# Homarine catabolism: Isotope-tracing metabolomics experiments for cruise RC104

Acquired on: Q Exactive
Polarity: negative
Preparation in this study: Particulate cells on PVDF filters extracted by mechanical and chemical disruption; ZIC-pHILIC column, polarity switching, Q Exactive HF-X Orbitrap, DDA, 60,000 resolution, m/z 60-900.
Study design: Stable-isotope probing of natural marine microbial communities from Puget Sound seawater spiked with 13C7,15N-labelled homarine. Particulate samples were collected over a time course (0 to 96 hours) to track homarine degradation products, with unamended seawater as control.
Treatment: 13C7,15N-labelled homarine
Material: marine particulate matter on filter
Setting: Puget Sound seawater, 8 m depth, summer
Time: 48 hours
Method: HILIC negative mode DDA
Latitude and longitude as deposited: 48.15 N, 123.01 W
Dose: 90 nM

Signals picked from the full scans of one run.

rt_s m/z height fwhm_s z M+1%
1186 156.056 2.5e4 10 - -
1186 228.069 2.1e4 94 - -
1186 125.071 2.0e4 10 - -
1186 200.057 1.9e4 23 - -
1186 288.958 1.8e4 24 - -
1186 220.944 1.8e4 15 - -
1186 183.067 1.8e4 18 - -
1186 232.083 1.6e4 12 - -
1186 177.041 1.6e4 22 - -
1186 199.062 1.5e4 26 - -
1186 211.066 1.5e4 8 - -
1188 157.051 1.0e5 14 - -
1188 159.067 8.5e4 14 - -
1188 116.024 6.0e4 9 - -
1188 186.078 5.8e4 9 - -
1188 61.017 4.7e4 5 - -
1188 198.955 4.3e4 256 - -
1188 204.088 2.3e4 15 - -
1188 210.078 1.9e4 30 - -
1188 316.901 1.8e4 60 - -
1188 264.910 1.8e4 9 - -
1188 121.059 1.6e4 39 - -
1188 265.910 1.5e4 9 - -
1188 217.072 1.4e4 9 - -
1188 340.916 1.4e4 21 - -
1188 153.030 1.3e4 19 - -
1189 61.115 1.0e5 18 - -
1189 212.874 5.2e4 29 - -
1189 211.279 5.0e4 13 - -
1189 203.057 2.2e4 22 - -
1189 172.051 1.7e4 32 - -
1189 232.964 1.4e4 34 - -
1190 61.998 3.7e4 37 - -
1190 257.947 2.0e4 109 - -
1190 176.057 1.7e4 11 - -
1190 284.267 1.6e4 31 - -
1190 246.930 1.5e4 9 - -
1190 159.030 1.3e4 13 - -
1191 169.051 1.7e4 25 - -
1191 165.040 1.5e4 9 - -
1194 207.952 3.6e4 96 - -
1194 245.913 2.6e4 56 - -
1194 157.011 1.7e4 22 - -
1194 160.953 1.4e4 26 - -
1195 211.279 4.2e4 17 - -
1195 121.028 3.8e4 31 - -
1195 172.969 1.5e4 93 - -
1195 338.896 1.4e4 19 - -
1197 206.952 1.2e5 424 - -
1198 254.912 2.1e4 10 - -
1198 71.013 1.7e4 18 - -
1198 61.005 1.5e4 30 - -
1198 288.958 1.4e4 25 - -
1200 212.055 9.5e4 8 - -
1200 212.131 3.5e4 44 - -
1201 61.115 7.4e4 16 - -
1201 141.066 1.8e4 52 - -
1201 85.003 1.7e4 23 - -
1201 174.078 1.6e4 12 - -
1202 180.957 5.7e4 83 - -
1202 322.918 1.8e4 61 - -
1202 199.938 1.5e4 21 - -
1202 274.945 1.4e4 5 - -
1203 122.966 1.8e4 27 - -
1203 187.930 1.5e4 9 - -
1204 191.975 6.7e4 434 - -
1204 263.912 2.6e4 12 - -
1204 193.072 2.5e4 12 - -
1204 314.881 1.7e4 56 - -
1204 168.077 1.4e4 14 - -
1206 220.944 1.8e4 43 - -
1206 122.023 1.5e4 10 - -
1206 220.916 1.4e4 26 - -
1207 88.003 1.4e4 58 - -
1207 290.922 1.3e4 23 - -
1208 61.017 6.1e4 13 - -
1208 202.940 1.6e4 12 - -
1208 222.914 1.5e4 49 - -
1208 171.138 1.4e4 8 - -
1208 137.071 1.3e4 14 - -
1210 136.939 7.1e4 14 - -
1210 256.946 5.4e4 365 - -
1210 98.955 4.0e4 7 - -
1210 61.017 3.9e4 20 - -
1210 118.941 1.8e4 21 - -
1210 270.065 1.8e4 34 - -
1210 212.026 1.5e4 48 - -
1210 92.959 1.4e4 21 - -
1211 199.062 1.7e4 19 - -
1213 98.965 9.6e4 5 - -
1215 194.930 1.7e4 39 - -
1216 61.115 8.3e4 9 - -
1216 155.999 1.8e4 22 - -
1217 61.017 7.7e4 5 - -
1217 212.874 4.9e4 5 - -
1217 211.279 4.7e4 7 - -
1217 92.966 1.3e4 83 - -
1219 232.924 2.5e4 58 - -
1219 356.894 1.9e4 66 - -
1219 182.056 1.3e4 13 - -
1221 121.028 2.5e4 11 - -
1221 274.909 2.2e4 13 - -
1223 103.998 1.8e4 41 - -
1223 265.910 1.7e4 22 - -
1223 112.050 1.7e4 68 - -
1223 244.925 1.5e4 14 - -
1224 61.115 7.4e4 8 - -
1224 143.107 3.9e4 81 - -
1224 254.912 2.1e4 28 - -
1224 262.901 1.6e4 57 - -
1224 123.038 1.6e4 44 - -
1226 243.100 1.5e4 40 - -
1227 212.018 3.1e4 14 - -
1227 200.953 1.4e4 49 - -
1227 165.018 1.4e4 38 - -
1228 156.938 2.3e4 33 - -
1228 242.423 1.5e4 13 - -
1229 112.998 1.8e4 16 - -
1229 241.084 1.7e4 13 - -
1229 254.923 1.7e4 16 - -
1231 288.958 2.0e4 25 - -
1231 262.413 1.8e4 19 - -
1232 61.036 1.9e4 20 - -
1232 165.041 1.7e4 14 - -
1232 169.051 1.5e4 40 - -
1232 174.041 1.3e4 13 - -
1233 168.077 1.7e4 38 - -
1233 222.914 1.6e4 23 - -
1234 235.121 1.7e4 28 - -
1234 242.922 1.6e4 13 - -
1237 211.279 3.7e4 9 - -
1237 241.923 2.5e4 75 - -
1237 156.040 1.5e4 20 - -
1239 117.019 3.5e4 29 - -
1239 160.062 2.8e4 17 - -
1239 190.061 1.9e4 37 - -
1239 219.088 1.6e4 16 - -
1239 199.062 1.6e4 54 - -
1240 141.000 7.2e4 75 - -
1240 203.928 1.9e4 13 - -
1240 274.922 1.9e4 31 - -
1240 118.003 1.8e4 20 - -
1240 136.014 1.7e4 20 - -
1240 109.003 1.6e4 5 - -
1241 182.056 1.9e4 28 - -
1241 170.046 1.5e4 8 - -
1242 214.080 1.1e5 9 - -
1242 126.018 1.4e4 30 - -
1243 280.905 2.5e4 73 - -
1243 158.071 1.6e4 23 - -
1243 218.068 1.5e4 10 - -
1243 228.933 1.5e4 27 - -
1245 61.001 1.0e5 8 - -
1245 115.014 2.2e4 30 - -
1245 172.969 1.7e4 29 - -
1245 131.043 1.4e4 23 - -
1246 107.037 2.9e4 29 - -
1246 94.040 2.1e4 24 - -
1246 141.066 2.0e4 50 - -
1246 232.084 1.8e4 13 - -
1246 84.044 1.4e4 88 - -
1248 214.081 1.1e5 10 - -
1248 111.019 7.5e4 94 - -
1248 198.078 4.0e4 29 - -
1248 147.055 2.2e4 17 - -
1248 96.044 1.8e4 64 - -
1248 262.912 1.7e4 29 - -
1248 148.062 1.7e4 54 - -
1248 155.035 1.6e4 8 - -
1249 200.093 2.0e4 34 - -
1249 199.937 1.8e4 40 - -
1250 123.030 1.8e4 20 - -
1250 93.027 1.6e4 28 - -
1252 157.011 1.9e4 21 - -
1252 190.061 1.6e4 17 - -
1253 212.026 1.9e4 42 - -
1253 134.985 1.5e4 168 - -
1255 211.279 4.5e4 20 - -
1255 261.913 2.7e4 22 - -
1255 316.901 1.6e4 47 - -
1255 122.023 1.5e4 84 - -
1256 248.965 1.8e4 23 - -
1256 92.959 1.7e4 17 - -
1256 61.002 1.7e4 48 - -
1257 61.017 4.3e4 16 - -
1257 183.067 2.0e4 18 - -
1257 241.084 1.8e4 20 - -
1257 253.902 1.8e4 8 - -
1258 212.131 3.4e4 55 - -
1260 61.036 4.0e4 41 - -
1260 211.912 2.7e4 14 - -
1260 262.413 1.4e4 12 - -
1261 61.017 4.8e4 13 - -
1261 212.019 2.7e4 10 - -
1261 212.237 1.7e4 25 - -
1262 146.024 3.0e4 17 - -
1262 97.003 2.0e4 32 - -
1262 265.910 1.7e4 30 - -
1262 98.955 1.5e4 13 - -
1263 98.948 1.4e4 32 - -
1265 147.066 8.9e4 27 - -
1265 76.987 6.9e4 7 - -
1265 121.028 3.2e4 42 - -
1265 72.992 1.8e4 20 - -
1265 139.061 1.7e4 15 - -
1265 220.944 1.5e4 27 - -
1265 124.014 1.5e4 36 - -
1265 112.003 1.4e4 11 - -
1266 61.115 8.9e4 11 - -
1266 61.020 1.4e4 38 - -
1266 340.916 1.4e4 16 - -
1267 137.046 3.3e4 75 - -
1267 199.170 1.6e4 104 - -
1267 338.896 1.4e4 18 - -
1269 119.035 1.4e4 22 - -
1270 61.017 4.7e4 8 - -
1270 211.278 4.4e4 11 - -
1270 244.925 1.3e4 29 - -
1272 93.044 2.1e4 16 - -
1272 217.072 2.0e4 46 - -
1272 264.943 2.0e4 100 - -
1272 121.059 1.4e4 20 - -
1272 109.003 1.4e4 8 - -
1272 102.018 1.4e4 15 - -
1273 253.902 2.3e4 22 - -
1273 193.972 2.0e4 119 - -
1273 262.901 1.8e4 9 - -
1273 82.048 1.4e4 11 - -
1274 274.944 1.6e4 23 - -
1274 316.901 1.5e4 45 - -
1275 245.426 1.4e4 9 - -
1276 121.028 3.7e4 10 - -
1276 235.121 1.6e4 36 - -
1276 232.964 1.3e4 26 - -
1278 61.001 1.1e5 12 - -
1278 212.132 2.6e4 13 - -
1280 211.279 3.8e4 19 - -
1280 139.061 1.8e4 36 - -
1280 298.903 1.7e4 99 - -
1282 176.057 1.9e4 72 - -
1283 61.998 3.7e4 12 - -
1283 263.911 1.9e4 12 - -
1284 273.925 1.7e4 17 - -
1286 121.028 3.3e4 12 - -
1287 123.030 1.7e4 8 - -
1289 248.965 2.5e4 33 - -
1291 338.896 1.4e4 8 - -
1293 156.907 2.5e4 48 - -
1293 157.011 1.9e4 23 - -
1293 217.072 1.7e4 11 - -
1293 185.046 1.7e4 20 - -
1293 124.014 1.7e4 9 - -
1293 167.056 1.6e4 37 - -
1293 139.014 1.4e4 16 - -
1293 164.057 1.4e4 21 - -
1293 155.035 1.4e4 29 - -
1293 92.013 1.4e4 27 - -
1295 96.044 1.7e4 43 - -
1295 82.048 1.6e4 15 - -
1295 61.004 1.6e4 44 - -
1295 180.041 1.5e4 34 - -
1295 106.048 1.4e4 52 - -
1296 61.017 7.0e4 10 - -
1296 107.037 2.7e4 22 - -
1296 61.002 1.8e4 20 - -
1297 212.236 1.9e4 15 - -
1298 208.941 1.3e4 28 - -
1299 164.065 1.6e4 69 - -
1299 262.901 1.6e4 30 - -
1299 151.070 1.5e4 31 - -
1299 220.083 1.3e4 22 - -
1301 199.937 1.5e4 17 - -
1302 172.976 1.1e5 413 - -
1302 153.066 1.5e4 23 - -
1303 69.008 4.5e4 12 - -
1303 124.059 1.7e4 22 - -
1303 165.018 1.6e4 33 - -
1305 66.008 1.0e5 10 - -
1305 61.001 9.5e4 9 - -
1305 94.003 4.8e4 6 - -
1305 76.987 4.6e4 12 - -
1305 212.017 3.2e4 57 - -
1305 85.003 2.1e4 28 - -
1305 121.003 1.6e4 52 - -
1305 218.068 1.3e4 9 - -
1306 194.969 1.4e4 13 - -
1308 146.096 1.8e4 78 - -
1309 121.028 3.1e4 22 - -
1309 148.062 1.4e4 18 - -
1310 222.914 1.5e4 65 - -
1311 61.115 1.0e5 23 - -
1311 211.279 4.5e4 22 - -
1311 157.011 1.8e4 28 - -
1311 266.920 1.8e4 12 - -
1312 220.944 1.7e4 24 - -
1314 208.949 3.7e4 36 - -
1316 212.026 1.5e4 10 - -
1316 102.987 1.5e4 20 - -
1318 141.000 7.6e4 43 - -
1319 165.041 1.5e4 39 - -
1320 171.138 1.6e4 14 - -
1320 226.073 1.6e4 39 - -
1320 119.048 1.5e4 5 - -
1322 230.967 3.1e4 64 - -
1323 122.966 1.9e4 33 - -
1323 254.913 1.4e4 20 - -
1324 61.017 4.5e4 14 - -
1324 92.974 1.4e4 8 - -
1324 134.046 1.3e4 13 - -
1325 274.945 1.7e4 46 - -
1325 232.924 1.4e4 12 - -
1327 274.922 1.8e4 84 - -
1327 316.901 1.4e4 22 - -
1328 61.115 8.5e4 12 - -
1328 180.040 1.4e4 25 - -
1330 160.948 1.4e4 12 - -
1331 115.005 1.4e4 10 - -
1332 61.998 2.5e4 17 - -
1332 157.010 1.7e4 10 - -
1332 148.062 1.6e4 44 - -
1332 240.946 1.5e4 7 - -
1332 243.100 1.5e4 21 - -
1334 144.056 5.7e4 42 - -
1334 139.061 1.8e4 26 - -
1334 220.944 1.7e4 26 - -
1334 300.924 1.4e4 14 - -
1334 105.935 1.3e4 8 - -
1335 76.003 4.3e4 18 - -
1335 129.029 3.0e4 9 - -
1335 88.003 2.0e4 43 - -
1335 84.044 1.9e4 53 - -
1335 211.912 1.8e4 31 - -
1335 92.013 1.8e4 15 - -
1335 293.176 1.3e4 26 - -
1336 94.003 5.8e4 17 - -
1336 61.036 4.0e4 16 - -
1336 61.015 2.4e4 16 - -
1336 123.066 1.8e4 31 - -
1336 102.018 1.5e4 21 - -
1337 61.001 1.0e5 11 - -
1337 157.011 2.2e4 10 - -
1337 176.065 2.1e4 30 - -
1337 83.993 2.0e4 17 - -
1337 93.019 1.8e4 15 - -
1337 61.026 1.8e4 87 - -
1337 121.003 1.7e4 26 - -
1337 224.935 1.3e4 19 - -
1339 212.132 2.9e4 28 - -
1339 254.913 2.0e4 55 - -
1339 322.918 1.7e4 46 - -
1340 211.279 4.1e4 12 - -
1340 61.002 1.8e4 26 - -
1340 144.019 1.6e4 28 - -
1340 110.071 1.5e4 9 - -
1340 229.073 1.4e4 12 - -
1340 147.019 1.4e4 9 - -
1340 204.077 1.3e4 14 - -
1341 61.115 9.2e4 9 - -
1343 61.004 1.5e4 23 - -
1343 199.170 1.5e4 21 - -
1344 174.973 3.3e4 72 - -
1344 356.894 1.6e4 56 - -
1344 199.073 1.5e4 58 - -
1345 61.017 4.1e4 5 - -
1345 167.045 1.6e4 25 - -
1345 126.066 1.3e4 23 - -
1347 234.099 1.6e4 17 - -
1348 236.914 1.3e4 12 - -
1349 61.017 5.0e4 5 - -
1349 173.977 3.5e4 240 - -
1349 155.999 1.8e4 19 - -
1351 212.018 3.5e4 49 - -
1351 61.016 3.0e4 26 - -
1351 196.062 2.0e4 19 - -
1351 117.091 1.4e4 31 - -
1352 121.028 3.6e4 46 - -
1352 107.037 3.5e4 48 - -
1352 219.088 2.3e4 29 - -
1352 274.909 2.2e4 13 - -
1352 155.035 2.0e4 19 - -
1352 255.100 1.7e4 43 - -
1352 230.068 1.5e4 27 - -
1353 143.070 1.3e4 17 - -
1354 203.928 2.1e4 26 - -
1357 221.067 1.8e4 12 - -
1357 131.043 1.7e4 30 - -
1360 76.997 1.6e4 24 - -
1360 256.890 1.4e4 12 - -
1361 172.969 1.7e4 117 - -
1361 220.916 1.6e4 11 - -
1361 271.900 1.6e4 18 - -
1362 118.008 4.4e4 149 - -
1362 208.941 2.0e4 16 - -
1362 108.032 1.9e4 44 - -
1363 61.115 8.4e4 16 - -
1363 232.924 1.9e4 39 - -
1363 105.935 1.3e4 21 - -
1365 121.059 2.1e4 59 - -
1365 114.055 1.4e4 51 - -
1366 116.958 2.1e4 24 - -
